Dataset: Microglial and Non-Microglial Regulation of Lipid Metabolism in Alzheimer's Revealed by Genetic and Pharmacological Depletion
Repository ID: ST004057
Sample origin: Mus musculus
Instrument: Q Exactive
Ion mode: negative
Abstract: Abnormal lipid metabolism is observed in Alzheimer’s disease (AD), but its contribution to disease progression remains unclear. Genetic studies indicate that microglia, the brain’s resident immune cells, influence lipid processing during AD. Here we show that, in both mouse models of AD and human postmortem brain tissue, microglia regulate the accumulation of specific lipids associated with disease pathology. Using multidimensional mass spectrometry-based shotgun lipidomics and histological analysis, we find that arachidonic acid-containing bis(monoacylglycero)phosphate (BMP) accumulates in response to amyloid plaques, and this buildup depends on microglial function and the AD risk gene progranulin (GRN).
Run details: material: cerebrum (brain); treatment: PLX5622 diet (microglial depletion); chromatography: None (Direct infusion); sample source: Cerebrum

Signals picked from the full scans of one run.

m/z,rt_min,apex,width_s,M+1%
613.385,0.86,1.3e4,9,-
601.360,0.86,1.2e4,7,-
554.296,0.86,1.2e4,8,-
692.412,0.86,1.2e4,9,-
817.500,0.86,1.1e4,2,-
792.386,0.86,1.1e4,8,-
775.933,0.86,1.1e4,3,-
835.583,0.86,1.0e4,5,-
679.405,0.86,1.0e4,7,-
889.578,0.86,1.0e4,10,-
587.502,0.86,1.0e4,11,-
680.361,0.86,1.0e4,10,-
819.535,0.86,8.7e3,2,-
860.524,0.87,1.3e4,30,-
696.335,0.87,1.3e4,19,-
647.236,0.87,1.3e4,9,-
723.513,0.87,1.0e4,5,-
606.377,0.87,9.6e3,4,-
649.406,0.87,9.4e3,4,-
680.955,0.87,9.2e3,6,-
770.969,0.87,8.9e3,3,-
740.939,0.87,8.4e3,5,-
826.550,0.91,1.1e4,8,-
787.853,0.94,1.4e4,4,-
655.550,0.94,1.3e4,4,-
584.416,0.94,1.2e4,20,-
867.504,0.94,1.1e4,7,-
569.309,0.94,1.1e4,15,-
927.934,0.94,1.1e4,4,-
574.955,0.95,1.3e4,7,-
836.941,0.95,1.3e4,3,-
573.328,0.95,1.2e4,6,-
785.992,0.95,1.1e4,9,-
882.847,0.95,1.0e4,13,-
986.932,0.95,9.9e3,4,-
730.545,0.95,8.8e3,5,-
768.954,0.96,1.3e4,23,-
804.953,0.96,1.3e4,4,-
736.439,0.96,1.3e4,6,-
853.844,0.96,1.1e4,10,-
702.469,0.96,9.8e3,8,-
825.453,0.97,1.5e4,6,-
880.509,0.97,1.5e4,8,-
654.289,0.97,1.4e4,14,-
803.561,0.97,1.4e4,6,-
861.231,0.97,1.3e4,15,-
812.578,0.97,1.3e4,25,-
877.588,0.97,1.2e4,7,-
801.545,0.97,1.2e4,5,-
682.444,0.97,1.1e4,4,-
948.479,0.97,1.1e4,4,-
819.535,0.97,1.1e4,6,-
842.503,0.97,1.0e4,4,-
920.940,0.97,9.6e3,4,-
775.932,0.97,9.3e3,3,-
902.950,0.97,8.9e3,9,-
719.398,0.97,8.6e3,7,-
823.543,0.97,8.5e3,7,-
908.922,0.98,1.5e4,6,-
695.260,0.98,1.5e4,4,-
665.349,0.98,1.4e4,21,-
723.514,0.98,1.4e4,7,-
743.540,0.98,1.2e4,15,-
877.624,0.99,1.2e4,14,-
818.580,1.00,1.5e4,15,-
640.946,1.00,1.4e4,17,-
747.495,1.00,1.3e4,9,-
872.839,1.00,1.2e4,7,-
559.471,1.00,1.1e4,4,-
802.956,1.00,1.0e4,2,-
564.534,1.01,1.1e4,4,-
902.637,1.02,9.4e3,4,-
721.963,1.03,1.4e4,6,-
680.954,1.03,1.4e4,15,-
756.934,1.03,1.3e4,20,-
966.850,1.03,1.1e4,5,-
771.978,1.04,1.5e4,5,-
605.317,1.04,1.3e4,10,-
986.931,1.04,1.2e4,4,-
796.445,1.04,1.0e4,9,-
759.938,1.04,9.6e3,4,-
582.516,1.04,9.5e3,7,-
718.401,1.05,1.2e4,7,-
809.612,1.05,1.1e4,16,-
563.118,1.05,8.9e3,7,-
571.289,1.06,1.4e4,16,-
560.959,1.06,1.3e4,14,-
678.471,1.06,1.1e4,7,-
584.949,1.06,1.1e4,6,-
842.503,1.06,8.2e3,6,-
865.570,1.07,1.4e4,5,-
574.955,1.07,1.4e4,13,-
740.939,1.07,1.4e4,4,-
736.438,1.07,1.1e4,5,-
808.929,1.08,1.5e4,7,-
777.561,1.08,1.5e4,4,-
853.843,1.08,1.5e4,13,-
801.545,1.08,1.3e4,5,-
694.311,1.08,1.3e4,3,-
564.278,1.08,1.3e4,9,-
647.237,1.08,1.2e4,5,-
732.434,1.08,1.2e4,10,-
588.302,1.08,1.2e4,3,-
587.502,1.08,1.2e4,10,-
586.322,1.08,1.1e4,7,-
575.316,1.08,1.1e4,4,-
961.936,1.08,1.1e4,5,-
660.551,1.08,1.1e4,6,-
696.466,1.08,9.4e3,5,-
974.551,1.08,9.3e3,4,-
719.398,1.09,1.1e4,6,-
680.361,1.10,9.8e3,7,-
569.250,1.11,1.0e4,5,-
997.825,1.11,1.0e4,5,-
646.383,1.11,9.8e3,4,-
894.941,1.13,9.3e3,6,-
740.511,1.16,8.9e3,3,-
740.383,1.17,1.5e4,27,-
752.005,1.17,1.3e4,5,-
745.556,1.17,1.2e4,3,-
783.476,1.17,1.2e4,3,92
729.380,1.17,1.0e4,4,-
691.526,1.17,1.0e4,5,-
937.938,1.17,1.0e4,3,-
819.534,1.17,9.9e3,6,-
743.540,1.17,9.8e3,5,-
653.222,1.18,1.4e4,18,-
675.485,1.18,1.4e4,12,-
560.453,1.18,1.2e4,4,-
774.997,1.18,1.2e4,3,-
720.398,1.18,1.2e4,13,-
692.412,1.18,1.2e4,7,-
792.386,1.18,1.2e4,3,-
554.296,1.18,1.1e4,4,-
700.482,1.18,1.0e4,4,-
891.593,1.18,1.0e4,4,-
564.341,1.18,9.3e3,4,-
617.945,1.18,8.6e3,5,-
613.409,1.19,6.7e3,5,-
902.636,1.19,8.2e3,6,-
607.216,1.22,1.5e4,13,-
560.959,1.22,1.3e4,5,-
856.928,1.22,1.2e4,15,-
723.514,1.22,1.1e4,6,-
721.963,1.22,1.1e4,6,-
703.516,1.22,1.1e4,4,-
563.502,1.24,1.1e4,5,-
819.487,1.24,9.9e3,4,-
856.506,1.24,9.7e3,3,-
829.461,1.24,9.5e3,4,-
858.926,1.25,1.3e4,3,-
841.567,1.25,9.8e3,6,-
920.941,1.26,1.0e4,5,-
718.401,1.26,7.6e3,3,-
790.478,1.26,1.2e4,10,-
808.568,1.26,1.1e4,7,-
774.527,1.26,1.1e4,4,-
997.825,1.26,9.4e3,5,-
890.930,1.26,7.3e3,4,-
971.940,1.29,8.7e3,6,-
918.489,1.29,7.7e3,3,-
575.946,1.30,1.5e4,7,-
680.361,1.30,9.9e3,6,-
754.440,1.30,7.9e3,5,-
842.503,1.31,1.1e4,5,-
695.260,1.31,1.0e4,9,-
918.944,1.31,7.8e3,7,-
759.477,1.32,1.5e4,8,-
675.485,1.32,1.1e4,15,-
812.578,1.32,1.0e4,5,-
564.278,1.32,1.4e4,3,-
961.936,1.32,1.3e4,9,-
613.385,1.32,1.2e4,6,-
560.959,1.32,1.1e4,17,-
574.955,1.32,1.1e4,10,-
677.250,1.32,1.0e4,6,-
802.405,1.32,8.1e3,6,-
836.576,1.33,1.5e4,24,-
957.786,1.33,1.5e4,9,-
719.398,1.33,1.5e4,6,-
588.322,1.33,1.5e4,8,-
830.589,1.33,1.5e4,8,-
825.453,1.33,1.5e4,5,-
744.951,1.33,1.5e4,24,-
602.426,1.33,1.5e4,19,-
722.338,1.33,1.4e4,9,-
802.956,1.33,1.4e4,5,-
717.525,1.33,1.4e4,12,-
641.273,1.33,1.4e4,24,-
690.386,1.33,1.4e4,17,-
845.608,1.33,1.4e4,10,-
605.317,1.33,1.4e4,7,-
599.362,1.33,1.3e4,5,-
889.559,1.33,1.3e4,4,-
558.312,1.33,1.3e4,6,-
796.445,1.33,1.3e4,14,-
666.441,1.33,1.2e4,12,-
631.345,1.33,1.2e4,13,-
617.369,1.33,1.2e4,3,-
643.252,1.33,1.2e4,4,-
723.514,1.33,1.2e4,7,-
914.531,1.33,1.2e4,5,-
787.566,1.33,1.2e4,4,-
877.624,1.33,1.1e4,4,-
587.216,1.33,1.1e4,4,-
623.571,1.33,9.7e3,15,-
584.416,1.34,1.4e4,8,-
819.487,1.34,1.1e4,3,-
721.479,1.34,9.7e3,6,-
818.579,1.36,1.3e4,6,-
817.501,1.36,1.2e4,8,-
743.540,1.38,1.5e4,16,-
850.568,1.38,1.5e4,6,-
703.516,1.38,1.4e4,11,-
784.511,1.38,1.1e4,23,-
894.941,1.39,1.3e4,8,-
729.561,1.39,1.2e4,7,-
908.922,1.39,1.1e4,7,-
587.369,1.39,8.5e3,13,-
740.382,1.40,1.4e4,4,-
710.970,1.40,1.3e4,6,-
793.500,1.40,1.0e4,3,-
571.163,1.40,9.6e3,4,-
596.400,1.40,8.9e3,4,-
825.453,1.41,1.4e4,10,-
872.839,1.41,1.1e4,5,-
758.468,1.41,1.1e4,9,-
938.808,1.42,1.4e4,32,-
860.524,1.43,1.3e4,16,-
696.335,1.43,1.2e4,10,-
683.499,1.43,1.1e4,7,-
771.359,1.43,1.1e4,12,-
908.638,1.43,1.0e4,3,-
640.946,1.43,9.8e3,7,-
729.542,1.44,1.3e4,4,-
795.515,1.44,1.2e4,4,-
734.415,1.44,1.1e4,14,-
643.253,1.44,1.0e4,5,-
732.433,1.44,8.4e3,5,-
954.839,1.44,8.3e3,5,-
631.345,1.45,1.4e4,10,-
756.935,1.47,1.1e4,6,-
659.284,1.48,1.0e4,4,-
842.503,1.48,8.3e3,2,-
695.260,1.49,1.5e4,15,-
600.255,1.49,1.2e4,12,-
718.401,1.49,9.0e3,6,-
769.390,1.49,8.5e3,5,-
677.250,1.50,1.2e4,9,-
745.556,1.50,1.1e4,6,-
611.283,1.50,1.0e4,12,-
936.838,1.50,9.7e3,12,-
584.416,1.50,9.4e3,7,-
769.532,1.50,9.2e3,5,-
829.461,1.50,8.4e3,5,-
730.545,1.51,9.4e3,3,-
587.502,1.51,8.4e3,10,-
789.527,1.52,1.4e4,13,-
739.169,1.52,1.3e4,12,-
819.487,1.52,1.3e4,5,-
830.589,1.52,1.2e4,5,-
682.444,1.52,7.8e3,8,-
722.468,1.53,1.3e4,6,-
625.942,1.55,1.4e4,18,-
712.986,1.55,1.2e4,10,-
690.386,1.55,1.1e4,4,-
653.222,1.55,1.1e4,12,-
646.383,1.55,1.1e4,4,-
584.354,1.55,1.0e4,12,-
573.328,1.55,1.0e4,12,-
574.955,1.55,1.0e4,4,-
557.333,1.55,1.0e4,6,-
819.535,1.55,1.0e4,5,-
920.940,1.55,9.2e3,12,-
711.978,1.56,1.4e4,15,-
908.922,1.56,9.4e3,4,-
712.369,1.56,8.9e3,4,-
758.468,1.57,1.1e4,9,-
728.511,1.57,1.1e4,7,-
613.385,1.57,9.6e3,11,-
796.445,1.59,1.1e4,14,-
961.936,1.60,1.4e4,3,-
892.642,1.60,1.1e4,3,-
564.341,1.60,1.1e4,13,-
842.503,1.60,7.1e3,4,-
747.495,1.60,1.5e4,16,-
758.969,1.60,1.5e4,19,-
846.525,1.60,1.5e4,9,-
654.289,1.60,1.4e4,3,-
710.467,1.60,1.4e4,7,-
666.441,1.60,1.2e4,7,-
840.529,1.60,1.2e4,11,-
643.253,1.60,1.0e4,12,-
746.970,1.60,1.0e4,5,-
575.316,1.60,1.0e4,10,-
634.324,1.60,9.6e3,9,-
759.938,1.60,9.6e3,3,-
795.571,1.60,9.3e3,5,-
914.531,1.60,9.2e3,5,-
729.542,1.60,9.1e3,4,-
662.338,1.60,8.6e3,10,-
666.343,1.61,1.2e4,15,-
861.942,1.61,1.1e4,6,-
563.118,1.61,1.1e4,14,-
901.542,1.61,1.0e4,21,-
587.369,1.61,9.5e3,9,-
834.946,1.61,7.0e3,3,-
871.947,1.62,1.2e4,7,-
796.510,1.62,1.1e4,8,-
730.458,1.62,1.0e4,4,-
808.929,1.62,1.0e4,7,-
740.940,1.65,7.5e3,7,-
816.857,1.66,8.9e3,5,-
802.406,1.67,1.1e4,6,-
732.433,1.67,1.0e4,2,-
796.986,1.67,1.1e4,5,-
806.528,1.68,1.3e4,4,-
640.295,1.68,1.3e4,5,-
902.950,1.68,1.0e4,7,-
892.642,1.70,1.4e4,5,-
722.338,1.70,1.4e4,22,-
567.948,1.70,1.3e4,6,-
785.551,1.70,1.3e4,6,-
586.322,1.70,1.3e4,20,-
997.825,1.70,1.2e4,8,-
696.335,1.70,1.0e4,3,-
702.469,1.70,9.6e3,6,-
631.345,1.71,1.2e4,20,-
856.507,1.71,9.9e3,6,-
830.589,1.72,1.4e4,28,-
557.333,1.72,9.0e3,6,-
818.579,1.73,1.2e4,7,-
759.938,1.73,1.2e4,4,-
722.468,1.73,1.2e4,13,-
834.947,1.74,9.9e3,5,-
802.956,1.75,1.4e4,17,-
796.512,1.75,1.3e4,13,-
784.511,1.75,1.2e4,4,-
884.599,1.75,1.2e4,8,-
728.511,1.75,1.2e4,20,-
567.534,1.75,1.2e4,10,-
936.838,1.75,1.1e4,9,-
900.858,1.75,1.0e4,10,-
892.531,1.76,1.5e4,14,-
940.827,1.76,1.3e4,10,-
803.561,1.76,1.1e4,3,-
559.471,1.76,1.1e4,16,-
981.842,1.76,1.1e4,8,-
943.801,1.76,1.0e4,3,-
568.275,1.76,1.0e4,7,-
765.565,1.76,8.9e3,5,-
819.516,1.76,8.4e3,3,-
808.929,1.77,1.5e4,9,-
712.985,1.77,1.4e4,9,-
771.978,1.77,1.4e4,8,-
812.578,1.77,1.3e4,3,-
675.485,1.77,1.3e4,5,-
731.268,1.77,1.1e4,8,-
613.385,1.77,1.1e4,6,-
795.515,1.78,1.5e4,12,-
971.940,1.78,1.5e4,14,-
836.576,1.78,1.4e4,13,-
774.526,1.78,1.4e4,7,-
647.463,1.78,1.3e4,10,-
796.483,1.78,1.3e4,7,-
596.401,1.78,1.2e4,6,-
889.559,1.78,1.1e4,7,-
587.501,1.78,1.1e4,8,-
744.951,1.78,1.1e4,21,-
607.216,1.78,9.1e3,5,-
560.959,1.79,1.5e4,14,-
685.515,1.79,1.4e4,6,-
968.845,1.79,1.4e4,16,-
724.430,1.79,1.3e4,8,-
845.608,1.79,1.3e4,6,-
623.571,1.79,1.2e4,4,-
798.643,1.79,1.1e4,4,-
696.336,1.79,9.7e3,4,-
723.454,1.79,9.3e3,7,-
634.323,1.82,1.0e4,3,-
617.945,1.83,6.9e3,3,-
771.475,1.85,1.3e4,4,-
596.470,1.85,1.1e4,9,-
571.289,1.86,1.2e4,12,-
557.263,1.87,1.0e4,5,-
977.784,1.87,1.5e4,7,-
746.469,1.87,1.5e4,6,-
857.571,1.87,1.4e4,6,-
826.456,1.87,1.4e4,4,-
584.416,1.87,1.3e4,20,-
586.495,1.87,1.3e4,11,-
602.426,1.87,1.3e4,8,-
893.619,1.87,1.3e4,3,-
803.561,1.87,1.3e4,7,-
712.369,1.87,1.1e4,13,-
730.458,1.88,1.3e4,10,-
795.571,1.88,1.2e4,6,-
897.208,1.88,1.0e4,4,-
718.401,1.88,9.6e3,4,-
913.579,1.90,1.5e4,20,-
